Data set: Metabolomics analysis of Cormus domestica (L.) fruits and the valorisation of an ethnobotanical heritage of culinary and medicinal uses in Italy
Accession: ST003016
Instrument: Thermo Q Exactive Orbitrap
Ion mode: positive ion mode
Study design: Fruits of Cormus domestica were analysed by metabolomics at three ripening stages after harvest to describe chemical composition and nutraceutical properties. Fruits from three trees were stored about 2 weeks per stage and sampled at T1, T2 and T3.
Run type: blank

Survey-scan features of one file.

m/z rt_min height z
292.8777 13.30 4.8e5 -
161.0011 13.30 3.8e5 -
255.9311 13.30 3.4e5 -
259.9531 13.30 3.4e5 -
303.9348 13.30 2.9e5 -
311.8881 13.30 2.6e5 -
262.9161 13.31 6.3e5 -
224.9140 13.31 4.2e5 -
254.9073 13.31 3.3e5 -
187.0573 13.31 3.0e5 -
246.8761 13.31 5.4e5 -
253.9331 13.31 3.2e5 -
236.9067 13.31 3.2e5 -
140.0681 13.32 2.3e6 -
156.0419 13.32 1.4e6 -
86.9526 13.32 9.8e5 -
219.0263 13.32 9.0e5 -
252.9091 13.32 6.5e5 -
107.0282 13.32 6.4e5 -
287.9900 13.32 6.0e5 -
217.0680 13.32 3.3e5 -
161.9977 13.32 2.7e5 -
88.9682 13.32 1.0e6 -
120.9945 13.32 9.4e5 -
113.9799 13.32 2.9e5 -
160.9823 13.32 2.8e5 -
193.0083 13.32 2.7e5 -
127.0744 13.33 2.9e5 -
173.9909 13.33 2.6e5 -
278.8885 13.34 3.8e5 -
130.9794 13.34 3.4e5 -
182.0234 13.35 1.7e6 -
126.0421 13.35 2.8e5 -
160.9899 13.35 1.2e6 -
302.9223 13.35 5.7e5 -
118.9832 13.35 2.7e5 -
174.9879 13.36 6.2e5 -
87.9603 13.36 2.8e5 -
240.8854 13.36 2.8e5 -
159.9616 13.36 1.1e6 -
127.0752 13.36 4.0e5 -
280.9954 13.37 1.1e6 -
115.0388 13.37 6.6e5 -
282.9974 13.38 3.9e5 -
144.1018 13.39 3.4e5 -
262.9849 13.39 3.3e5 -
295.9275 13.39 3.2e5 -
279.9481 13.39 2.6e5 -
115.0388 13.39 7.2e5 -
284.9999 13.39 6.6e5 -
151.0114 13.39 4.3e5 -
197.0062 13.39 3.6e5 -
283.9992 13.40 2.9e5 -
149.9973 13.41 1.6e6 -
174.9881 13.41 5.5e5 -
168.0078 13.42 9.7e5 -
128.9637 13.42 2.5e5 -
119.9867 13.43 1.3e6 -
251.9729 13.43 4.6e5 -
137.9928 13.43 2.6e5 -
281.9114 13.43 3.0e5 -
252.9736 13.44 1.1e6 -
177.9924 13.44 4.8e5 -
169.9902 13.44 2.7e5 -
115.0389 13.44 8.0e5 -
194.0074 13.46 7.1e5 -
175.9884 13.46 1.6e6 -
272.9172 13.46 3.7e5 -
191.9718 13.47 1.5e6 1
165.9807 13.47 2.7e5 -
174.0286 13.47 1.4e6 -
171.0333 13.48 2.0e6 -
250.9715 13.48 5.2e5 -
164.9771 13.49 7.8e5 -
145.9898 13.50 2.0e6 -
172.0325 13.50 1.8e6 1
173.9614 13.50 3.5e5 -
175.0255 13.51 1.4e6 -
164.9803 13.51 8.3e5 -
178.9636 13.51 7.6e5 -
127.0752 13.51 3.6e5 -
161.9812 13.54 1.9e6 -
143.9986 13.54 4.3e5 -
133.9660 13.54 4.3e5 -
102.9680 13.55 4.6e5 -
241.9538 13.55 2.8e5 -
179.9917 13.55 2.8e5 -
184.9888 13.57 7.5e5 -
166.9637 13.58 4.6e5 -
122.9738 13.62 2.3e6 -
269.2475 13.63 7.8e5 1
297.2788 13.63 7.2e5 1
117.9711 13.63 3.3e5 -
141.0024 13.66 7.0e5 -
272.2664 13.73 2.7e5 -
161.9727 13.76 3.6e5 -
299.2945 13.82 1.1e6 1
271.2631 13.83 1.3e6 -
134.9963 13.95 2.6e6 -
125.9861 14.01 9.2e5 -
125.9861 14.07 1.0e6 -
176.9741 14.12 3.0e5 -
125.9861 14.16 1.1e6 -
158.9766 14.17 3.0e5 -
164.9481 14.19 3.6e5 -
153.9558 14.22 2.7e5 -
125.9862 14.36 1.4e6 -
125.9861 14.38 1.4e6 -
125.9861 14.42 1.4e6 -
125.9862 14.49 1.7e6 -
125.9861 14.50 1.6e6 -
